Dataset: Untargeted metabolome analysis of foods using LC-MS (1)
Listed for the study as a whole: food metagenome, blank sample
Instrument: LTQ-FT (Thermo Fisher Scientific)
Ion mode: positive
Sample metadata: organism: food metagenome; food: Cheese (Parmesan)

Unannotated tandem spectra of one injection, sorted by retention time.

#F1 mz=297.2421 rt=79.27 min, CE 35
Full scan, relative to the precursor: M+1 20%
261.306, 8
279.233, 100

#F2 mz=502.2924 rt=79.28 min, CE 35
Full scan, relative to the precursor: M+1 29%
340.328, 2
361.278, 19
362.315, 100
441.673, 6
485.311, 6
493.966, 3

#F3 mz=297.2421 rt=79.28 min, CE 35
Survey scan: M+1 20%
181.989, 4
244.265, 2
252.135, 2
279.341, 9
280.238, 100

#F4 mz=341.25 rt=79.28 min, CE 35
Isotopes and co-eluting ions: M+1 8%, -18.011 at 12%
120.946, 10
134.991, 5
147.057, 2
241.251, 5
243.225, 3
273.257, 5
293.075, 3
313.679, 4
323.309, 100

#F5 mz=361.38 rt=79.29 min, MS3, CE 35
117.222, 9
123.003, 8
130.976, 22
133.006, 7
135.195, 12
137.072, 12
143.055, 15
145.174, 9
147.101, 7
156.987, 8
159.168, 12
161.083, 11
163.223, 5
167.390, 10
169.022, 10
171.045, 18
175.132, 9
185.338, 33
188.956, 14
194.873, 2
199.115, 6
201.023, 16
203.229, 77
203.967, 3
210.985, 6
213.084, 6
215.108, 5
223.141, 9
227.182, 6
241.144, 8
267.449, 10
269.249, 100
287.376, 29
301.408, 6

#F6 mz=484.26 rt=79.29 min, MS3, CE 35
287.136, 13
306.538, 17
330.503, 43
423.739, 19
441.378, 100

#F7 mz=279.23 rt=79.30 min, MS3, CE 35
95.009, 2
98.913, 2
120.948, 3
122.991, 2
131.132, 2
135.154, 4
137.111, 7
145.017, 3
147.015, 10
149.107, 3
151.072, 4
163.083, 12
165.120, 21
173.079, 4
175.110, 2
181.069, 3
187.233, 4
195.166, 2
201.247, 4
209.245, 3
233.267, 10
243.212, 45
251.168, 8
261.308, 100

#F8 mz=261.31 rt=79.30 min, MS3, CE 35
93.021, 6
98.859, 4
112.865, 3
120.807, 4
135.198, 6
146.991, 19
160.931, 27
167.415, 2
173.416, 5
203.294, 4
233.319, 11
243.333, 100

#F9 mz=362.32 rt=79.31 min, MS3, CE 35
120.103, 10
123.971, 10
143.126, 7
148.121, 7
157.236, 9
187.038, 26
188.243, 21
190.142, 5
192.178, 11
197.293, 7
201.974, 14
203.080, 33
204.388, 26
214.379, 11
215.229, 5
238.292, 21
269.445, 15
270.292, 100
272.144, 13
288.594, 12
294.859, 10

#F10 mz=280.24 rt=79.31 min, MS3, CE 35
122.033, 3
124.035, 5
132.114, 2
136.033, 3
137.056, 3
148.206, 7
162.183, 4
163.103, 5
164.229, 5
165.296, 11
166.118, 15
174.039, 6
180.502, 2
188.087, 5
191.853, 4
195.474, 4
210.105, 3
220.125, 2
223.192, 2
234.495, 5
244.291, 27
252.032, 4
262.282, 100

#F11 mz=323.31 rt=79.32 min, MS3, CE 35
97.252, 8
109.197, 7
114.999, 20
121.044, 8
123.009, 15
143.173, 5
149.347, 18
155.111, 7
161.229, 6
169.036, 25
170.939, 26
199.322, 11
207.022, 4
209.296, 9
216.981, 4
223.335, 41
239.163, 6
247.091, 7
253.207, 10
265.198, 12
267.307, 16
277.417, 14
295.345, 4
297.934, 8
305.231, 100

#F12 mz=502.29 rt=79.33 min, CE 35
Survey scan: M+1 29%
269.235, 3
361.408, 100
484.294, 11

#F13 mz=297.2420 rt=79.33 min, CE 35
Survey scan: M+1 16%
261.250, 9
279.191, 100

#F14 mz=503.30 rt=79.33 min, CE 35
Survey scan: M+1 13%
361.330, 21
362.371, 100
485.309, 6

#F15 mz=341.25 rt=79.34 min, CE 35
123.077, 2
161.020, 3
175.074, 2
245.001, 4
247.202, 9
295.251, 3
305.111, 5
323.361, 100

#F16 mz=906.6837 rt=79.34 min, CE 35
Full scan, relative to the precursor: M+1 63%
364.400, 95
505.251, 39
552.258, 100
564.651, 83
582.341, 93
597.390, 55
744.721, 44
816.737, 37
844.696, 25
888.723, 52

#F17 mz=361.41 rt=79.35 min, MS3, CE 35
116.845, 7
119.089, 2
123.147, 3
129.120, 6
131.042, 7
133.105, 14
135.210, 5
146.856, 8
149.320, 4
151.056, 2
156.993, 39
158.684, 3
161.187, 9
171.160, 16
173.039, 2
175.021, 10
181.040, 2
185.132, 15
188.817, 5
197.142, 4
199.274, 11
201.055, 17
203.263, 77
205.416, 7
211.172, 3
227.249, 7
241.414, 6
243.119, 18
259.260, 8
263.381, 3
269.229, 100
271.478, 12
277.265, 3
287.346, 40
301.640, 2

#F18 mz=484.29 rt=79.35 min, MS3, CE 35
166.966, 15
269.537, 33
287.095, 52
319.340, 19
402.585, 100
441.340, 69

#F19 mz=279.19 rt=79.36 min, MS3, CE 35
94.986, 2
121.024, 3
123.016, 3
136.874, 5
145.201, 4
147.060, 10
149.032, 4
151.037, 3
161.070, 3
163.041, 9
165.075, 28
167.023, 3
177.317, 2
179.188, 2
181.249, 4
187.106, 2
193.169, 2
195.130, 3
223.109, 4
233.308, 9
243.202, 41
251.245, 9
261.233, 100

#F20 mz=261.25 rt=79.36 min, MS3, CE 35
147.190, 15
149.298, 28
161.160, 5
165.202, 10
175.347, 7
219.144, 6
233.227, 12
243.136, 100

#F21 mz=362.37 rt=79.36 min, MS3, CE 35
104.996, 69
132.182, 19
132.935, 54
142.942, 7
158.075, 22
162.017, 8
163.479, 9
166.255, 31
171.328, 8
172.153, 49
176.448, 10
188.139, 30
201.137, 79
203.301, 38
204.250, 77
214.031, 13
228.457, 28
229.444, 27
270.336, 100
287.518, 10

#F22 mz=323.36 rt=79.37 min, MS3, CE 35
120.864, 3
128.999, 6
131.070, 4
149.309, 6
177.237, 10
179.121, 4
183.197, 7
196.065, 8
197.072, 7
209.330, 6
211.311, 12
241.370, 3
243.102, 10
245.304, 19
247.192, 21
249.166, 4
255.237, 3
281.181, 7
282.464, 6
305.376, 100

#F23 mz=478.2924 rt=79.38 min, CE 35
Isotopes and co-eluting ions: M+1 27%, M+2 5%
337.313, 100
460.290, 6

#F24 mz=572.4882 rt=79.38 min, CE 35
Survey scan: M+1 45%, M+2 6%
299.352, 22
327.339, 60
383.350, 27
411.429, 21
439.467, 100
474.371, 3
506.876, 6
523.581, 3
554.432, 4
555.411, 2

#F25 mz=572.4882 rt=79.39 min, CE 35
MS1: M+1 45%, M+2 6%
280.884, 6
299.323, 26
300.281, 7
327.231, 36
328.350, 32
355.217, 8
384.467, 24
411.380, 32
412.488, 12
439.374, 100
468.443, 9
471.497, 3
499.474, 5
511.404, 8
527.174, 2
535.272, 26
557.147, 2

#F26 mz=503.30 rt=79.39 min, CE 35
361.386, 18
362.400, 100
422.219, 2
441.376, 3
459.294, 5
460.690, 3
484.726, 3
485.419, 15

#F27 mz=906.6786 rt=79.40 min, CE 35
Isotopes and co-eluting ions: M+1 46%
582.297, 100
582.954, 43
614.578, 38
782.109, 25
833.816, 25

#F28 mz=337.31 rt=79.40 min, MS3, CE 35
105.027, 12
108.998, 24
113.078, 8
119.048, 14
120.885, 30
123.017, 17
125.116, 5
132.919, 30
135.091, 18
137.021, 16
139.173, 6
143.225, 12
146.967, 36
149.131, 28
151.221, 10
161.088, 74
163.103, 29
165.045, 28
167.106, 4
170.992, 4
175.231, 60
177.147, 4
179.076, 14
187.114, 9
189.197, 19
191.133, 5
203.129, 14
245.313, 73
261.379, 9
263.268, 100
273.211, 5
279.432, 5
283.302, 5
301.301, 15
307.544, 8
319.574, 5

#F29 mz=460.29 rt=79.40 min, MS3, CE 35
245.328, 23
263.212, 100
306.547, 9
369.724, 15
386.122, 17
417.292, 39

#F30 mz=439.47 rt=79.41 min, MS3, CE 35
154.937, 100
210.360, 38
211.288, 46
304.837, 35

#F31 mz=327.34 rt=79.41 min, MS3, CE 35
98.846, 91
127.093, 27
155.061, 100
162.447, 60

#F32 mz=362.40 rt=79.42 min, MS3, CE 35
122.022, 4
136.240, 4
136.940, 4
142.047, 3
142.857, 5
144.086, 5
145.869, 9
150.005, 8
156.683, 5
158.008, 7
162.015, 10
172.048, 26
176.343, 8
177.192, 7
178.450, 5
186.202, 4
203.050, 17
204.220, 30
206.310, 18
228.290, 8
244.288, 12
269.469, 14
270.358, 100
272.492, 5
287.639, 18
288.254, 10

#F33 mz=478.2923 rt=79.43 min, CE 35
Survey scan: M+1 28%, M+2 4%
337.279, 100
460.212, 6

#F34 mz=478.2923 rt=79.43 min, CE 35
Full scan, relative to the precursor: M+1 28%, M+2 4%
337.269, 17
338.335, 100
461.317, 5

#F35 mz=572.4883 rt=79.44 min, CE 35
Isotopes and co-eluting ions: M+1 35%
240.095, 4
299.325, 31
327.324, 88
355.377, 14
383.293, 63
411.400, 45
439.385, 100
443.518, 2
456.321, 4
467.362, 4
471.471, 2
511.350, 4
554.349, 5

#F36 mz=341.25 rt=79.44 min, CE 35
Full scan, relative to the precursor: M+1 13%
149.183, 3
161.156, 3
182.982, 3
217.257, 3
245.131, 3
295.338, 6
305.301, 3
323.328, 100

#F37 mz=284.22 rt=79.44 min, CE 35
85.938, 21
132.021, 100
153.026, 5
166.127, 2
178.192, 4
238.098, 77
241.152, 3
255.957, 3
266.065, 75
267.086, 2

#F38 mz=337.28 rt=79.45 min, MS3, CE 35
105.012, 15
107.072, 14
108.973, 18
111.003, 14
118.908, 30
121.033, 37
123.046, 19
124.850, 10
133.023, 45
135.133, 54
137.018, 12
147.006, 58
148.068, 8
149.088, 25
151.046, 10
152.971, 13
161.044, 33
163.164, 34
167.054, 11
171.310, 9
175.094, 51
177.128, 14
179.137, 7
181.217, 6
185.004, 7
189.132, 32
191.222, 8
194.996, 7
201.162, 11
207.253, 8
221.140, 15
223.502, 6
243.364, 7
245.211, 66
263.337, 100
301.521, 7

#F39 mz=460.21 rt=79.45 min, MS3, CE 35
131.911, 19
155.182, 16
219.328, 12
245.040, 8
263.265, 100
291.145, 20
306.476, 46
348.277, 9
417.007, 51
442.382, 16

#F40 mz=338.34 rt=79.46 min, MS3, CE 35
107.155, 11
109.999, 12
111.997, 56
120.903, 39
127.094, 27
131.029, 15
132.112, 19
133.081, 57
135.242, 47
136.256, 19
137.089, 50
145.318, 16
147.114, 19
147.792, 35
149.383, 36
161.096, 28
164.305, 33
165.929, 24
173.026, 21
189.001, 29
190.155, 34
194.263, 24
199.843, 12
222.059, 17
245.045, 43
246.266, 29
256.280, 26
264.228, 100
320.325, 12
